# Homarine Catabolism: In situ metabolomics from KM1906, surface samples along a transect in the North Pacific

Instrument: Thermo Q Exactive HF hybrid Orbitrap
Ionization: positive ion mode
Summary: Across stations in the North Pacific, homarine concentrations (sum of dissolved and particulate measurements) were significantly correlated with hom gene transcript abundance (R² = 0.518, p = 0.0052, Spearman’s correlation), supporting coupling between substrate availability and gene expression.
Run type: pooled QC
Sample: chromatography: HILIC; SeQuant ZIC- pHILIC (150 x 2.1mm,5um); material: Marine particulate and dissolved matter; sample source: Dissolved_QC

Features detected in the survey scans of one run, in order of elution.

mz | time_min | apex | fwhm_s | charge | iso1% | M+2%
73.085 | 10.23 | 2.1e4 | 21 | - | - | -
352.909 | 10.23 | 2.1e4 | 18 | - | - | -
89.060 | 10.23 | 2.0e4 | 10 | - | - | -
353.266 | 10.23 | 1.9e4 | 38 | - | - | -
195.077 | 10.24 | 5.4e4 | 15 | - | - | -
77.039 | 10.24 | 4.6e4 | 16 | - | - | -
222.950 | 10.24 | 2.2e4 | 48 | - | - | -
96.033 | 10.24 | 1.8e4 | 14 | - | - | -
304.900 | 10.24 | 1.8e4 | 23 | - | - | -
322.867 | 10.26 | 2.9e4 | 41 | - | - | -
196.080 | 10.26 | 2.0e4 | 11 | - | - | -
170.118 | 10.26 | 1.8e4 | 14 | - | - | -
153.091 | 10.26 | 1.8e4 | 12 | - | - | -
315.984 | 10.26 | 1.8e4 | 17 | - | - | -
214.984 | 10.28 | 3.0e4 | 81 | - | - | -
436.343 | 10.28 | 3.0e4 | 29 | - | - | -
95.019 | 10.28 | 2.1e4 | 17 | - | - | -
130.050 | 10.28 | 1.7e4 | 14 | - | - | -
313.144 | 10.29 | 8.8e4 | 475 | - | - | -
129.957 | 10.29 | 1.9e4 | 56 | - | - | -
148.040 | 10.29 | 1.8e4 | 30 | - | - | -
155.107 | 10.29 | 1.7e4 | 15 | - | - | -
258.917 | 10.29 | 1.7e4 | 7 | - | - | -
208.935 | 10.32 | 5.0e4 | 182 | - | - | -
382.130 | 10.32 | 4.7e4 | 10 | - | - | -
60.058 | 10.32 | 4.2e4 | 7 | - | - | -
162.076 | 10.32 | 3.8e4 | 14 | - | - | -
128.082 | 10.32 | 2.5e4 | 13 | - | - | -
332.186 | 10.32 | 2.3e4 | 15 | - | - | -
344.076 | 10.32 | 2.2e4 | 20 | - | - | -
536.166 | 10.32 | 2.1e4 | 13 | - | - | -
211.170 | 10.32 | 2.0e4 | 6 | - | - | -
156.052 | 10.32 | 1.9e4 | 6 | - | - | -
226.036 | 10.32 | 1.8e4 | 27 | - | - | -
479.865 | 10.32 | 1.7e4 | 7 | - | - | -
124.040 | 10.32 | 1.7e4 | 6 | - | - | -
200.201 | 10.32 | 1.7e4 | 13 | - | - | -
159.077 | 10.34 | 3.5e4 | 10 | - | - | -
191.164 | 10.34 | 2.4e4 | 86 | - | - | -
380.859 | 10.34 | 2.3e4 | 49 | - | - | -
128.107 | 10.34 | 2.2e4 | 6 | - | - | -
213.094 | 10.34 | 1.8e4 | 12 | - | - | -
134.081 | 10.35 | 5.1e4 | 21 | - | - | -
138.055 | 10.35 | 3.9e4 | 6 | - | - | -
241.004 | 10.35 | 2.2e4 | 35 | - | - | -
102.067 | 10.35 | 1.9e4 | 10 | - | - | -
200.092 | 10.35 | 1.8e4 | 20 | - | - | -
97.065 | 10.35 | 1.7e4 | 12 | - | - | -
97.085 | 10.41 | 3.0e4 | 12 | - | - | -
266.101 | 10.45 | 2.1e4 | 67 | - | - | -
164.092 | 10.45 | 2.1e4 | 20 | - | - | -
334.090 | 10.45 | 1.9e4 | 8 | - | - | -
252.025 | 10.45 | 1.8e4 | 19 | - | - | -
318.028 | 10.46 | 1.8e4 | 20 | - | - | -
106.972 | 10.46 | 1.7e4 | 14 | - | - | -
84.064 | 10.48 | 1.0e5 | 70 | - | - | -
141.955 | 10.48 | 3.8e4 | 26 | - | - | -
163.937 | 10.49 | 2.9e4 | 19 | - | - | -
82.053 | 10.49 | 2.5e4 | 23 | - | - | -
92.071 | 10.49 | 1.9e4 | 10 | - | - | -
69.045 | 10.51 | 9.1e4 | 4 | - | - | -
195.088 | 10.51 | 8.5e4 | 4 | - | - | -
123.115 | 10.51 | 8.3e4 | 4 | - | - | -
129.066 | 10.51 | 8.0e4 | 5 | - | - | -
60.058 | 10.51 | 7.7e4 | 6 | - | - | -
101.108 | 10.51 | 7.5e4 | 6 | - | - | -
145.097 | 10.51 | 7.0e4 | 4 | - | - | -
101.071 | 10.51 | 6.6e4 | 6 | - | - | -
104.107 | 10.51 | 6.4e4 | 5 | - | - | -
272.143 | 10.51 | 6.2e4 | 8 | - | - | -
176.128 | 10.51 | 4.9e4 | 14 | - | - | -
107.967 | 10.51 | 4.8e4 | 68 | - | - | -
189.114 | 10.51 | 4.6e4 | 11 | - | - | -
206.140 | 10.51 | 4.6e4 | 67 | - | - | -
369.135 | 10.51 | 4.5e4 | 6 | - | - | -
115.087 | 10.51 | 4.2e4 | 4 | - | - | -
202.180 | 10.51 | 3.9e4 | 6 | - | - | -
210.197 | 10.51 | 3.9e4 | 5 | - | - | -
396.395 | 10.51 | 3.7e4 | 4 | - | - | -
143.082 | 10.51 | 3.7e4 | 6 | - | - | -
153.091 | 10.51 | 3.5e4 | 6 | - | - | -
203.103 | 10.51 | 3.5e4 | 24 | - | - | -
329.280 | 10.51 | 2.9e4 | 14 | - | - | -
126.066 | 10.51 | 2.8e4 | 6 | - | - | -
275.143 | 10.51 | 2.6e4 | 6 | - | - | -
117.139 | 10.51 | 2.3e4 | 11 | - | - | -
138.066 | 10.51 | 2.3e4 | 94 | - | - | -
99.092 | 10.51 | 2.3e4 | 7 | - | - | -
155.118 | 10.51 | 2.2e4 | 32 | - | - | -
261.144 | 10.51 | 2.2e4 | 28 | - | - | -
156.150 | 10.51 | 2.2e4 | 14 | - | - | -
173.129 | 10.51 | 2.1e4 | 8 | - | - | -
160.097 | 10.51 | 2.0e4 | 21 | - | - | -
154.059 | 10.51 | 1.7e4 | 6 | - | - | -
156.991 | 10.52 | 3.7e4 | 43 | - | - | -
109.076 | 10.52 | 2.3e4 | 63 | - | - | -
140.144 | 10.52 | 2.2e4 | 30 | - | - | -
375.888 | 10.52 | 2.1e4 | 35 | - | - | -
212.165 | 10.52 | 1.9e4 | 17 | - | - | -
475.110 | 10.52 | 1.8e4 | 30 | - | - | -
125.082 | 10.52 | 1.7e4 | 11 | - | - | -
340.349 | 10.54 | 2.4e4 | 29 | - | - | -
66.035 | 10.54 | 2.1e4 | 34 | - | - | -
384.359 | 10.54 | 1.9e4 | 24 | - | - | -
97.017 | 10.55 | 9.1e4 | 88 | - | - | -
223.038 | 10.55 | 2.7e4 | 23 | - | - | -
314.147 | 10.55 | 2.0e4 | 12 | - | - | -
479.865 | 10.55 | 1.8e4 | 26 | - | - | -
277.099 | 10.58 | 2.4e4 | 19 | - | - | -
360.151 | 10.58 | 2.1e4 | 38 | - | - | -
188.948 | 10.58 | 1.9e4 | 22 | - | - | -
102.055 | 10.58 | 1.8e4 | 20 | - | - | -
294.952 | 10.60 | 9.5e4 | 163 | - | - | -
267.003 | 10.60 | 3.8e4 | 14 | - | - | -
164.030 | 10.60 | 2.2e4 | 20 | - | - | -
158.986 | 10.60 | 2.1e4 | 20 | - | - | -
552.872 | 10.60 | 2.0e4 | 66 | - | - | -
314.887 | 10.60 | 1.8e4 | 13 | - | - | -
198.149 | 10.60 | 1.7e4 | 64 | - | - | -
176.092 | 10.62 | 5.1e4 | 38 | - | - | -
245.021 | 10.62 | 4.1e4 | 10 | - | - | -
250.129 | 10.62 | 1.9e4 | 18 | - | - | -
73.085 | 10.63 | 1.7e4 | 18 | - | - | -
124.040 | 10.65 | 2.5e4 | 22 | - | - | -
256.166 | 10.65 | 2.0e4 | 30 | - | - | -
244.061 | 10.65 | 1.8e4 | 6 | - | - | -
438.830 | 10.66 | 2.3e4 | 36 | - | - | -
131.082 | 10.66 | 1.7e4 | 11 | - | - | -
392.960 | 10.66 | 1.7e4 | 11 | - | - | -
174.088 | 10.66 | 1.7e4 | 7 | - | - | -
140.034 | 10.68 | 1.8e4 | 22 | - | - | -
360.988 | 10.68 | 1.8e4 | 39 | - | - | -
174.113 | 10.68 | 1.8e4 | 28 | - | - | -
202.934 | 10.68 | 1.8e4 | 19 | - | - | -
353.266 | 10.68 | 1.8e4 | 6 | - | - | -
252.145 | 10.69 | 6.6e4 | 19 | - | - | -
318.939 | 10.71 | 2.1e4 | 28 | - | - | -
556.843 | 10.71 | 1.9e4 | 11 | - | - | -
425.267 | 10.72 | 1.8e4 | 8 | - | - | -
200.969 | 10.74 | 3.5e4 | 13 | - | - | -
299.943 | 10.75 | 2.5e4 | 32 | - | - | -
198.950 | 10.75 | 2.3e4 | 46 | - | - | -
360.852 | 10.75 | 1.9e4 | 25 | - | - | -
344.076 | 10.75 | 1.9e4 | 16 | - | - | -
390.965 | 10.75 | 1.8e4 | 10 | - | - | -
275.928 | 10.77 | 3.9e4 | 51 | - | - | -
360.324 | 10.77 | 1.7e4 | 22 | - | - | -
296.918 | 10.79 | 2.3e4 | 53 | - | - | -
101.060 | 10.79 | 1.8e4 | 31 | - | - | -
196.061 | 10.79 | 1.7e4 | 6 | - | - | -
304.176 | 10.80 | 1.8e4 | 7 | - | - | -
230.917 | 10.82 | 3.7e4 | 89 | - | - | -
288.014 | 10.82 | 2.8e4 | 24 | - | - | -
357.880 | 10.82 | 2.3e4 | 114 | - | - | -
162.985 | 10.82 | 2.1e4 | 52 | - | - | -
288.290 | 10.82 | 2.1e4 | 58 | - | - | -
353.266 | 10.82 | 1.7e4 | 5 | - | - | -
366.109 | 10.83 | 2.3e4 | 8 | - | - | -
164.971 | 10.83 | 1.8e4 | 38 | - | - | -
343.154 | 10.83 | 1.7e4 | 19 | - | - | -
366.373 | 10.85 | 2.1e4 | 36 | - | - | -
91.030 | 10.88 | 3.8e4 | 116 | - | - | -
227.262 | 10.88 | 1.9e4 | 24 | - | - | -
159.157 | 10.88 | 1.8e4 | 16 | - | - | -
173.081 | 10.88 | 1.7e4 | 23 | - | - | -
110.072 | 10.89 | 6.1e4 | 56 | - | - | -
179.074 | 10.91 | 8.9e4 | 16 | - | - | -
279.975 | 10.91 | 3.4e4 | 14 | - | - | -
181.011 | 10.91 | 1.8e4 | 12 | - | - | -
193.053 | 10.92 | 7.5e4 | 18 | - | - | -
214.004 | 10.92 | 6.4e4 | 20 | - | - | -
179.056 | 10.92 | 6.3e4 | 17 | - | - | -
325.033 | 10.92 | 2.4e4 | 10 | - | - | -
245.113 | 10.94 | 6.1e4 | 17 | - | - | -
124.041 | 10.94 | 2.8e4 | 15 | - | - | -
112.072 | 10.94 | 2.6e4 | 15 | - | - | -
288.060 | 10.94 | 2.3e4 | 14 | - | - | -
176.007 | 10.94 | 1.9e4 | 14 | - | - | -
133.061 | 10.94 | 1.7e4 | 14 | - | - | -
213.074 | 10.96 | 3.6e4 | 20 | - | - | -
215.038 | 10.96 | 3.3e4 | 17 | - | - | -
134.101 | 10.96 | 3.2e4 | 16 | - | - | -
171.074 | 10.96 | 2.9e4 | 14 | - | - | -
243.002 | 10.96 | 2.6e4 | 17 | - | - | -
147.074 | 10.96 | 2.5e4 | 15 | - | - | -
250.047 | 10.96 | 2.1e4 | 14 | - | - | -
425.267 | 10.96 | 1.7e4 | 7 | - | - | -
369.959 | 10.96 | 1.7e4 | 17 | - | - | -
177.030 | 10.97 | 5.1e4 | 18 | - | - | -
212.040 | 10.97 | 3.1e4 | 19 | - | - | -
129.041 | 10.97 | 2.5e4 | 15 | - | - | -
249.013 | 10.97 | 2.3e4 | 17 | - | - | -
174.994 | 10.99 | 1.7e4 | 11 | - | - | -
132.066 | 11.00 | 3.6e4 | 17 | - | - | -
202.180 | 11.00 | 2.2e4 | 32 | - | - | -
343.055 | 11.02 | 4.0e4 | 19 | - | - | -
171.051 | 11.02 | 2.7e4 | 17 | - | - | -
416.374 | 11.02 | 2.1e4 | 10 | - | - | -
276.978 | 11.02 | 2.1e4 | 20 | - | - | -
126.066 | 11.02 | 1.8e4 | 12 | - | - | -
87.066 | 11.02 | 1.8e4 | 9 | - | - | -
396.395 | 11.02 | 1.8e4 | 7 | - | - | -
243.109 | 11.02 | 1.8e4 | 14 | - | - | -
195.029 | 11.02 | 1.7e4 | 13 | - | - | -
196.061 | 11.02 | 1.7e4 | 26 | - | - | -
94.042 | 11.02 | 1.7e4 | 15 | - | - | -
316.189 | 11.03 | 3.9e4 | 95 | - | - | -
197.096 | 11.03 | 2.3e4 | 17 | - | - | -
222.113 | 11.03 | 2.1e4 | 16 | - | - | -
319.968 | 11.03 | 1.9e4 | 8 | - | - | -
222.950 | 11.03 | 1.8e4 | 42 | - | - | -
278.012 | 11.03 | 1.8e4 | 17 | - | - | -
84.058 | 11.05 | 2.8e4 | 38 | - | - | -
218.045 | 11.06 | 9.6e4 | 15 | - | - | -
282.995 | 11.06 | 2.2e4 | 19 | - | - | -
212.165 | 11.06 | 2.0e4 | 8 | - | - | -
130.134 | 11.06 | 1.9e4 | 24 | - | - | -
86.097 | 11.06 | 1.8e4 | 32 | - | - | -
332.985 | 11.08 | 2.4e4 | 13 | - | - | -
188.948 | 11.08 | 2.0e4 | 22 | - | - | -
227.258 | 11.08 | 1.9e4 | 17 | - | - | -
151.097 | 11.08 | 1.8e4 | 29 | - | - | -
225.087 | 11.09 | 2.6e4 | 17 | - | - | -
140.144 | 11.09 | 1.8e4 | 21 | - | - | -
256.166 | 11.09 | 1.7e4 | 5 | - | - | -
140.021 | 11.11 | 3.1e4 | 121 | - | - | -
106.066 | 11.11 | 1.8e4 | 6 | - | - | -
112.062 | 11.13 | 1.0e5 | 16 | - | - | -
85.052 | 11.13 | 2.9e4 | 25 | - | - | -
234.040 | 11.13 | 1.8e4 | 18 | - | - | -
167.107 | 11.14 | 2.0e4 | 45 | - | - | -
151.062 | 11.16 | 5.5e4 | 16 | - | - | -
96.056 | 11.16 | 3.4e4 | 14 | - | - | -
137.057 | 11.16 | 1.8e4 | 12 | - | - | -
360.324 | 11.17 | 2.4e4 | 23 | - | - | -
68.050 | 11.19 | 1.9e4 | 47 | - | - | -
375.938 | 11.19 | 1.8e4 | 45 | - | - | -
210.930 | 11.21 | 2.1e4 | 91 | - | - | -
166.065 | 11.21 | 1.9e4 | 48 | - | - | -
278.995 | 11.22 | 2.8e4 | 52 | - | - | -
202.934 | 11.22 | 2.0e4 | 23 | - | - | -
304.900 | 11.22 | 1.7e4 | 57 | - | - | -
456.883 | 11.22 | 1.7e4 | 25 | - | - | -
194.045 | 11.24 | 6.2e4 | 16 | - | - | -
180.045 | 11.24 | 6.1e4 | 60 | - | - | -
210.998 | 11.24 | 5.5e4 | 17 | - | - | -
279.903 | 11.24 | 3.3e4 | 33 | - | - | -
303.119 | 11.24 | 2.0e4 | 15 | - | - | -
159.157 | 11.24 | 1.9e4 | 94 | - | - | -
482.837 | 11.24 | 1.7e4 | 11 | - | - | -
291.069 | 11.24 | 1.7e4 | 10 | - | - | -
356.881 | 11.25 | 9.1e4 | 84 | - | - | -
105.043 | 11.25 | 6.5e4 | 16 | - | - | -
335.979 | 11.25 | 4.5e4 | 69 | - | - | -
322.867 | 11.25 | 2.5e4 | 24 | - | - | -
124.042 | 11.25 | 2.4e4 | 16 | - | - | -
129.957 | 11.25 | 1.9e4 | 29 | - | - | -
141.984 | 11.25 | 1.8e4 | 15 | - | - | -
416.848 | 11.27 | 3.4e4 | 33 | - | - | -
316.955 | 11.27 | 2.1e4 | 24 | - | - | -
556.843 | 11.27 | 1.9e4 | 31 | - | - | -
208.181 | 11.27 | 1.7e4 | 6 | - | - | -
176.034 | 11.27 | 1.7e4 | 11 | - | - | -
97.077 | 11.28 | 8.3e4 | 7 | - | - | -
265.177 | 11.28 | 7.4e4 | 45 | - | - | -
145.097 | 11.28 | 6.0e4 | 6 | - | - | -
73.077 | 11.28 | 6.0e4 | 6 | - | - | -
104.107 | 11.28 | 5.4e4 | 10 | - | - | -
272.143 | 11.28 | 4.2e4 | 6 | - | - | -
129.066 | 11.28 | 4.0e4 | 19 | - | - | -
140.082 | 11.28 | 3.1e4 | 12 | - | - | -
84.045 | 11.28 | 3.1e4 | 31 | - | - | -
100.040 | 11.28 | 2.3e4 | 36 | - | - | -
334.090 | 11.28 | 2.1e4 | 42 | - | - | -
116.082 | 11.28 | 2.1e4 | 9 | - | - | -
122.072 | 11.28 | 1.9e4 | 12 | - | - | -
60.058 | 11.30 | 4.9e4 | 28 | - | - | -
77.039 | 11.30 | 4.0e4 | 32 | - | - | -
396.395 | 11.30 | 2.3e4 | 147 | - | - | -
274.894 | 11.31 | 3.7e4 | 76 | - | - | -
124.042 | 11.31 | 2.7e4 | 22 | - | - | -
358.877 | 11.31 | 2.6e4 | 20 | - | - | -
314.887 | 11.31 | 2.3e4 | 27 | - | - | -
232.980 | 11.31 | 2.3e4 | 18 | - | - | -
275.143 | 11.31 | 2.1e4 | 23 | - | - | -
101.060 | 11.31 | 1.7e4 | 5 | - | - | -
274.910 | 11.33 | 2.9e4 | 23 | - | - | -
105.034 | 11.33 | 1.8e4 | 36 | - | - | -
182.027 | 11.33 | 1.7e4 | 20 | - | - | -
169.059 | 11.36 | 2.5e4 | 17 | - | - | -
374.854 | 11.36 | 1.9e4 | 12 | - | - | -
63.064 | 11.38 | 3.1e4 | 138 | - | - | -
479.864 | 11.39 | 2.2e4 | 10 | - | - | -
130.050 | 11.42 | 9.4e4 | 20 | - | - | -
148.039 | 11.42 | 1.8e4 | 20 | - | - | -
296.918 | 11.44 | 2.3e4 | 17 | - | - | -
352.910 | 11.44 | 2.1e4 | 59 | - | - | -
358.202 | 11.44 | 2.1e4 | 39 | - | - | -
139.027 | 11.45 | 5.7e4 | 67 | - | - | -
206.103 | 11.45 | 4.9e4 | 16 | - | - | -
234.186 | 11.45 | 3.8e4 | 60 | - | - | -
141.074 | 11.47 | 2.6e4 | 14 | - | - | -
204.087 | 11.47 | 2.1e4 | 21 | - | - | -
155.043 | 11.50 | 4.3e4 | 14 | - | - | -
133.061 | 11.50 | 3.9e4 | 14 | - | - | -
360.324 | 11.50 | 2.3e4 | 58 | - | - | -
436.343 | 11.50 | 2.3e4 | 40 | - | - | -
469.115 | 11.50 | 2.1e4 | 24 | - | - | -
256.166 | 11.50 | 2.0e4 | 54 | - | - | -
333.130 | 11.50 | 1.8e4 | 9 | - | - | -
162.076 | 11.50 | 1.7e4 | 19 | - | - | -
366.373 | 11.50 | 1.7e4 | 11 | - | - | -
234.134 | 11.52 | 2.3e4 | 66 | - | - | -
170.154 | 11.52 | 1.8e4 | 80 | - | - | -
238.986 | 11.52 | 1.8e4 | 42 | - | - | -
430.996 | 11.53 | 5.9e4 | 17 | - | - | -
381.298 | 11.53 | 2.9e4 | 45 | - | - | -
564.985 | 11.53 | 2.6e4 | 18 | - | - | -
570.986 | 11.53 | 2.3e4 | 15 | - | - | -
101.116 | 11.53 | 2.3e4 | 35 | - | - | -
198.149 | 11.53 | 2.3e4 | 14 | - | - | -
212.165 | 11.53 | 1.9e4 | 6 | - | - | -
191.111 | 11.53 | 1.8e4 | 71 | - | - | -
333.056 | 11.53 | 1.8e4 | 10 | - | - | -
574.957 | 11.53 | 1.7e4 | 9 | - | - | -
352.059 | 11.55 | 9.5e4 | 15 | - | - | -
432.030 | 11.55 | 7.9e4 | 17 | - | - | -
374.041 | 11.55 | 3.6e4 | 16 | - | - | -
415.018 | 11.55 | 3.2e4 | 19 | - | - | -
749.068 | 11.55 | 2.9e4 | 9 | - | - | -
452.978 | 11.55 | 2.7e4 | 17 | - | - | -
412.994 | 11.55 | 2.5e4 | 13 | - | - | -
366.109 | 11.55 | 2.5e4 | 42 | - | - | -
142.996 | 11.55 | 2.3e4 | 48 | - | - | -
314.147 | 11.55 | 2.1e4 | 31 | - | - | -
360.987 | 11.55 | 1.9e4 | 6 | - | - | -
103.051 | 11.56 | 5.2e4 | 16 | - | - | -
161.129 | 11.56 | 3.0e4 | 26 | - | - | -
496.979 | 11.56 | 2.5e4 | 14 | - | - | -
153.077 | 11.56 | 2.1e4 | 72 | - | - | -
771.050 | 11.56 | 1.8e4 | 6 | - | - | -
95.019 | 11.56 | 1.7e4 | 46 | - | - | -
416.051 | 11.58 | 4.2e4 | 16 | - | - | -
556.989 | 11.58 | 3.1e4 | 11 | - | - | -
161.009 | 11.58 | 2.8e4 | 30 | - | - | -
174.131 | 11.58 | 2.0e4 | 31 | - | - | -
479.012 | 11.58 | 1.7e4 | 8 | - | - | -
509.011 | 11.59 | 3.5e4 | 12 | - | - | -
530.993 | 11.59 | 3.5e4 | 19 | - | - | -
727.086 | 11.59 | 3.3e4 | 12 | - | - | -
391.012 | 11.59 | 2.6e4 | 11 | - | - | -
168.029 | 11.59 | 2.5e4 | 19 | - | - | -
72.045 | 11.59 | 2.2e4 | 43 | - | - | -
182.045 | 11.59 | 2.1e4 | 19 | - | - | -
433.032 | 11.59 | 2.1e4 | 12 | - | - | -
458.995 | 11.59 | 1.9e4 | 13 | - | - | -
176.103 | 11.59 | 1.9e4 | 13 | - | - | -
117.066 | 11.61 | 5.3e4 | 18 | - | - | -
705.105 | 11.61 | 3.0e4 | 14 | - | - | -
360.181 | 11.61 | 2.3e4 | 18 | - | - | -
634.967 | 11.61 | 2.2e4 | 18 | - | - | -
141.955 | 11.61 | 2.0e4 | 12 | - | - | -
140.037 | 11.61 | 1.7e4 | 57 | - | - | -
106.050 | 11.62 | 4.6e4 | 6 | - | - | -
419.047 | 11.62 | 2.0e4 | 21 | - | - | -
289.249 | 11.62 | 1.9e4 | 9 | - | - | -
482.837 | 11.62 | 1.7e4 | 12 | - | - | -
227.260 | 11.64 | 2.2e4 | 39 | - | - | -
121.076 | 11.64 | 2.0e4 | 75 | - | - | -
89.035 | 11.67 | 2.4e4 | 58 | - | - | -
416.374 | 11.67 | 1.7e4 | 57 | - | - | -
183.040 | 11.68 | 1.7e4 | 17 | - | - | -
360.852 | 11.70 | 1.7e4 | 12 | - | - | -
552.872 | 11.72 | 2.4e4 | 31 | - | - | -
390.965 | 11.72 | 1.7e4 | 20 | - | - | -
352.909 | 11.73 | 2.0e4 | 48 | - | - | -
318.896 | 11.73 | 1.9e4 | 14 | - | - | -
556.843 | 11.73 | 1.7e4 | 8 | - | - | -
182.027 | 11.76 | 1.8e4 | 7 | - | - | -
298.909 | 11.78 | 2.8e4 | 49 | - | - | -
360.150 | 11.81 | 3.0e4 | 48 | - | - | -
210.098 | 11.82 | 1.8e4 | 16 | - | - | -
150.014 | 11.84 | 4.3e4 | 17 | - | - | -
120.004 | 11.84 | 4.1e4 | 14 | - | - | -
159.996 | 11.84 | 2.5e4 | 14 | - | - | -
304.900 | 11.87 | 2.3e4 | 55 | - | - | -
353.266 | 11.87 | 2.0e4 | 76 | - | - | -
259.943 | 11.87 | 1.9e4 | 17 | - | - | -
469.115 | 11.87 | 1.7e4 | 9 | - | - | -
338.870 | 11.89 | 3.8e4 | 47 | - | - | -
60.058 | 11.90 | 3.2e4 | 6 | - | - | -
196.040 | 11.90 | 1.7e4 | 10 | - | - | -
300.977 | 11.92 | 3.2e4 | 47 | - | - | -
378.903 | 11.92 | 2.1e4 | 14 | - | - | -
294.973 | 11.93 | 3.8e4 | 42 | - | - | -
380.859 | 11.93 | 2.5e4 | 31 | - | - | -
399.891 | 11.95 | 5.4e4 | 44 | - | - | -
124.041 | 11.95 | 3.1e4 | 26 | - | - | -
101.060 | 11.95 | 2.0e4 | 57 | - | - | -
201.033 | 11.95 | 2.0e4 | 20 | - | - | -
